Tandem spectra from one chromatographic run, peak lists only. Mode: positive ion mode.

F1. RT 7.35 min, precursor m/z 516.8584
strong (>30%): 89.0614 133.0872 177.1134 221.1413 289.1668 333.1950 355.2196 373.2343 419.2261

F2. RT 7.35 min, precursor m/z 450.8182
strong (>30%): 85.1025 89.0611 133.0865 149.0589 177.1119 178.9989 207.0592 215.0246 373.2282 385.3120 407.0561

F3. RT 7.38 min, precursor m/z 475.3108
strong (>30%): 473.3485 475.3120
medium (5-30%): 355.2219 472.3010 472.8036

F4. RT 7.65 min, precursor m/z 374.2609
strong (>30%): 337.2074
medium (5-30%): 95.0881 109.1014 131.0026 149.0138 149.0629 167.0258 197.1221 223.0546 319.1977 338.2088 355.2198 374.2629
weak (<5%): 263.2419

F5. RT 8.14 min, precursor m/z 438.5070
strong (>30%): 438.5044
medium (5-30%): 321.2086 339.2225 357.2369
weak (<5%): 215.0191 340.2187

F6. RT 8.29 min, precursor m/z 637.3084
strong (>30%): 393.0895 525.1824 581.2466 582.2495 637.3101
medium (5-30%): 147.1191 337.0262 394.0915 469.1190 526.1870 583.2497
weak (<5%): 239.0474 338.0306

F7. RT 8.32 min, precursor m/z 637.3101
strong (>30%): 581.2463 637.3098
medium (5-30%): 147.1171 337.0250 393.0863 394.0900 469.1202 525.1819 526.1879 582.2485 583.2573
weak (<5%): 295.1132 337.1104

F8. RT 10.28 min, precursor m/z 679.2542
strong (>30%): 337.1053 365.1371
medium (5-30%): 338.1082 366.1392

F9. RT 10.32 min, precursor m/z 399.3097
strong (>30%): 399.3105
medium (5-30%): 105.0359 115.9660 116.9734 117.9620 133.9774 149.0634 149.9884 247.9346 396.4236 397.4203

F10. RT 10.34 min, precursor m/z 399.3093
strong (>30%): 399.3090
medium (5-30%): 115.9649 117.9611 149.9863 396.4238 397.2969 397.4209
weak (<5%): 247.9363

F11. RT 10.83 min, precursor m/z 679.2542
strong (>30%): 337.1053 365.1372
medium (5-30%): 338.1096 366.1400
weak (<5%): 367.1454

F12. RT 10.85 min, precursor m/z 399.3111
strong (>30%): 399.3098
medium (5-30%): 115.9644 116.9733 117.9606 133.9746

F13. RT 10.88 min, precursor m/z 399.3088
strong (>30%): 399.3094
medium (5-30%): 115.9649 116.9742 117.9640 133.9747
weak (<5%): 247.9350

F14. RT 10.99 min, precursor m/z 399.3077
strong (>30%): 399.3081
medium (5-30%): 115.9642 116.9723 117.9636 133.9774
weak (<5%): 109.1015 135.9711

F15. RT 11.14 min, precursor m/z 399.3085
strong (>30%): 399.3090
medium (5-30%): 109.1041 115.9652 116.9736 117.9613 118.9677 133.9755 149.9885 247.9349 373.9715
weak (<5%): 290.9320 397.2867

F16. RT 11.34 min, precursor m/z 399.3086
strong (>30%): 399.3080
medium (5-30%): 115.9648 116.9723 117.9595 264.1021 352.6820 353.1848
weak (<5%): 133.9711 353.6778

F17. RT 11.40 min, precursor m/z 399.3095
strong (>30%): 399.3098
medium (5-30%): 115.9645 116.9724 118.9688 126.9688 133.9765 352.6871 373.9654
weak (<5%): 117.9588 135.9724

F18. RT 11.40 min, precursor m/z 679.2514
strong (>30%): 337.1059 365.1372
medium (5-30%): 338.1081 366.1386 367.1451
weak (<5%): 337.0665

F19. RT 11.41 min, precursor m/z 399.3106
strong (>30%): 399.3096
medium (5-30%): 115.9644 116.9727 117.9602 118.9673 133.9748
weak (<5%): 149.9868 331.9576

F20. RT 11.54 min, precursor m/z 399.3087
strong (>30%): 399.3089
medium (5-30%): 115.9649 116.9732 117.9616 133.9763 379.3153 393.9692

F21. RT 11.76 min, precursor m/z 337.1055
strong (>30%): 337.1057
medium (5-30%): 335.1827

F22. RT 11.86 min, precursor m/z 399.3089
strong (>30%): 399.3068
medium (5-30%): 115.9642 133.9745
weak (<5%): 116.9737 397.2975

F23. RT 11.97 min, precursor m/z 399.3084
strong (>30%): 399.3089
medium (5-30%): 115.9659 117.9599 133.9736
weak (<5%): 149.9876

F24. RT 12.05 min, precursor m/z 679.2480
strong (>30%): 337.1061 365.1357
medium (5-30%): 338.1099 366.1404

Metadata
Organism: Homo sapiens
Mass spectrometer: maXis
Preparation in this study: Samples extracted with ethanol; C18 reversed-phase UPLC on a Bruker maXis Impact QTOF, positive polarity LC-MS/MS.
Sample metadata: clinical group: healthy late preterm infant; material: feces; method: C18 RP-UPLC maXis Impact positive mode
